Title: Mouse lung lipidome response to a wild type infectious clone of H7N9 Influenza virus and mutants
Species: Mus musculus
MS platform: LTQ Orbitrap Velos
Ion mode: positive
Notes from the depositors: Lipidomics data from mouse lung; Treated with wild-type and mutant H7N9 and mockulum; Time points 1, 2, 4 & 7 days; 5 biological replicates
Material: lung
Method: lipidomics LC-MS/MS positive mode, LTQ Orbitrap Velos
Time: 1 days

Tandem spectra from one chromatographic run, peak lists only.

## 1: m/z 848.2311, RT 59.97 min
  184.0269/3
  207.0231/10
  237.0114/100
  266.9389/3
  311.0715/16
  340.9891/5
  355.0302/15
  371.0754/15
  385.1592/6
  429.0482/10
  445.1039/12
  459.1067/7
  533.1046/6
  707.6246/17
  788.6481/21
  789.6388/11
  804.7354/4

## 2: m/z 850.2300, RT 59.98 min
  184.0724/10
  223.0629/3
  237.0782/100
  238.0788/26
  239.0748/22
  311.0964/4

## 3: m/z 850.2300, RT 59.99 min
  207.0094/9
  237.0751/100
  238.0566/39
  239.0753/32
  311.1256/14
  312.0881/8
  313.1675/7
  355.0767/8
  357.1038/9
  371.0614/12
  372.1168/8
  445.1258/12
  447.2286/9
  461.1594/8
  708.6456/18
  709.7646/32
  790.7140/18
  791.5798/11

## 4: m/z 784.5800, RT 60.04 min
  183.9926/4
  579.5900/3
  601.5665/14
  643.6417/19
  724.8485/16
  725.5808/100

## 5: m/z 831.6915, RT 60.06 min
  183.9872/100
  355.0768/3
  446.3359/7
  447.3665/7
  669.8234/5
  690.5948/4
  745.6184/3
  771.6927/5
  772.6047/9
  773.6570/15
  787.6521/13
  788.6045/13
  812.8472/4
  813.7257/16

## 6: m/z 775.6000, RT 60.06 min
  164.0079/3
  184.0724/100
  185.0762/18
  186.0770/6
  634.5832/18
  651.5875/7
  732.4988/5

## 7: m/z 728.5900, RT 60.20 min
  293.2112/10
  311.2198/15
  339.2964/5
  364.2369/9
  365.3066/4
  383.3076/100
  383.9404/5
  390.2645/24
  392.3086/11
  455.3409/15
  623.5389/14
  630.6570/3
  669.5145/7
  710.6189/8
  711.6208/23

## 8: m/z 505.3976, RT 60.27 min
  195.0667/8
  283.2220/8
  343.1967/6
  389.4528/7
  391.3875/6
  411.3939/5
  417.3722/13
  442.3942/10
  445.3322/20
  446.4274/9
  447.3726/16
  459.4574/23
  460.3672/44
  469.6587/11
  486.4348/10
  487.4811/100
  488.3910/24
  496.8581/7

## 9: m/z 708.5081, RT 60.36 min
  184.0724/13
  185.0761/3
  439.2016/22
  495.2638/100
  551.3258/44
  607.3882/7

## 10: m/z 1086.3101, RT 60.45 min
  267.0689/10
  281.0293/18
  341.0684/11
  355.0297/49
  371.1544/8
  429.2009/29
  445.2794/9
  459.4301/5
  503.2424/39
  509.2983/4
  519.2706/4
  577.1931/7
  1025.9370/3
  1035.9347/9
  1037.2361/100
  1051.1903/41
  1068.1025/9
  1069.0560/4

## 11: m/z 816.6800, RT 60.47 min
  183.9924/100
  185.0126/25
  185.9822/12
  675.6556/4
  756.5730/4
  757.5964/7
  773.4930/13
  797.7456/14
  798.7501/13

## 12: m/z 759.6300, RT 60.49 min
  183.9855/100
  185.0497/4
  503.1079/3
  617.6638/6
  618.6117/97
  619.2706/4
  661.5514/5
  700.5248/5
  741.6991/20

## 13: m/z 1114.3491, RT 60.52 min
  267.0728/18
  281.0481/23
  282.1099/15
  341.0274/35
  355.1184/100
  356.0801/66
  371.1309/12
  415.1274/15
  429.1523/69
  430.1722/32
  445.3112/13
  503.1468/51
  504.1011/29
  578.0432/14
  1037.6718/24
  1038.3584/50
  1052.4788/38
  1069.8217/42

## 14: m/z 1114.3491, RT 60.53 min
  249.1068/5
  281.0214/18
  325.0698/9
  341.0838/15
  355.0545/63
  371.1597/10
  415.1367/3
  429.1386/45
  445.2195/8
  503.2404/41
  519.2658/4
  577.2218/7
  835.8558/5
  1037.3649/27
  1051.4308/21
  1067.5117/4
  1068.7520/100
  1069.7881/14

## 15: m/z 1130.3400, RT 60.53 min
  354.3929/22
  355.1945/19
  741.4636/21
  784.6404/27
  789.7264/25
  800.6676/32
  836.7898/32
  911.4038/25
  968.9309/100
  972.9297/25
  1019.8188/28
  1033.0173/18
  1045.8064/41
  1065.8229/25
  1069.2435/27
  1095.3131/30
  1100.2722/22
  1113.0870/35

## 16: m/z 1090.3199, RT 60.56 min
  281.0326/7
  283.0652/11
  355.1294/18
  356.1824/20
  357.1575/25
  357.9757/10
  371.2565/7
  429.0759/9
  430.0844/8
  431.1054/14
  432.2100/10
  503.1157/9
  504.2335/8
  505.1161/15
  506.2799/9
  1041.0790/100
  1054.7172/8
  1055.4065/27

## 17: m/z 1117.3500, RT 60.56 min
  281.0612/24
  282.1537/15
  283.1036/13
  341.1268/15
  355.1422/100
  356.1353/56
  357.0897/37
  371.1631/13
  429.1659/29
  430.1208/36
  431.1185/34
  503.1380/20
  504.2672/38
  505.1996/22
  506.1803/21
  612.6935/14
  1040.2792/58
  1054.3451/43

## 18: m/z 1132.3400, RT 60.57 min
  292.3059/47
  366.3961/32
  469.5425/27
  524.5551/25
  628.4835/100
  646.7422/72
  772.1725/31
  836.8800/64
  881.8923/35
  927.4038/31
  970.6865/29
  980.2860/28
  1037.2031/37
  1073.9352/63
  1085.3215/28
  1089.1641/37
  1097.8788/27
  1114.4443/55

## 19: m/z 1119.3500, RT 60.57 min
  264.1878/57
  282.1630/25
  283.0509/20
  355.1002/31
  356.0579/28
  357.0772/39
  429.1026/19
  431.1296/39
  614.6874/86
  615.5641/29
  616.7476/24
  632.7502/100
  633.7307/47
  795.7041/20
  956.7351/44
  1041.8065/28
  1042.4595/26
  1056.2871/28

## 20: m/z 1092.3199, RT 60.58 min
  1077.2625/100

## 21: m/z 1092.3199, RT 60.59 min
  1043.5182/100

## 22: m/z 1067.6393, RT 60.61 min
  787.3271/18
  843.3903/89
  899.4526/100
  955.5148/97
  1011.5768/16

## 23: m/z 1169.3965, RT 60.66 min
  835.7549/6
  836.7609/5
  941.6587/4
  1013.6263/4
  1015.7389/8
  1040.7805/4
  1054.0159/3
  1069.7719/22
  1070.7083/100
  1071.7662/37
  1095.7870/7
  1096.7877/21
  1097.6932/10
  1107.5198/4
  1110.8477/4
  1114.9053/4
  1151.8263/5
  1153.0573/7

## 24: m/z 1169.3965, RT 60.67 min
  1013.7161/7
  1068.7803/21
  1069.6755/100
  1070.6711/37
  1095.8292/6
  1096.8518/6

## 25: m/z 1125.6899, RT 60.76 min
  401.1337/7
  475.1501/13
  503.4286/11
  578.3973/7
  632.5928/7
  809.9744/12
  810.7826/11
  843.7174/7
  938.0286/8
  1011.7872/10
  1013.6965/9
  1018.1611/7
  1065.9185/13
  1067.7672/100
  1089.8970/13
  1106.9546/15
  1107.9742/40
  1109.0775/10

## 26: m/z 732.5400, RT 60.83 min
  183.9648/100
  364.2588/6
  365.2324/9
  366.2657/4
  392.2712/8
  393.2689/14
  394.2670/9
  591.5726/92
  676.1436/15
  714.7183/9
  715.6953/3

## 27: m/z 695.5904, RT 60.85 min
  329.2372/4
  413.4557/7
  439.2480/5
  534.3640/4
  551.5181/4
  552.5597/7
  571.4338/31
  597.6001/18
  621.6949/4
  632.6210/20
  635.3682/7
  637.4019/6
  639.4241/11
  650.4700/38
  651.5172/5
  677.6082/60
  678.4478/10
  695.5961/100

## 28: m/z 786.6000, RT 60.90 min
  184.0185/100
  185.0106/3
  601.6549/4
  602.6042/4
  645.6284/9
  725.5773/4
  726.5511/33
  727.5540/17
  731.2936/17
  767.7157/4
  768.7058/8

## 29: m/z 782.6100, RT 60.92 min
  95.0853/4
  146.9812/13
  184.0724/100
  294.3142/5
  363.2879/17
  390.3076/5
  391.3193/63
  392.2910/11
  393.3344/6
  419.3499/9
  420.3231/4
  577.5156/6
  599.4963/15
  641.5853/10
  723.4761/6

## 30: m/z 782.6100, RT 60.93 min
  184.0277/10
  363.3116/6
  364.2805/10
  390.3203/11
  391.3845/34
  392.3215/85
  393.3337/12
  394.3020/4
  419.3757/7
  420.3541/29
  421.3391/6
  422.3672/4
  446.3635/5
  599.5898/7
  641.6464/100
  722.7388/13
  723.5785/46
  764.6943/22
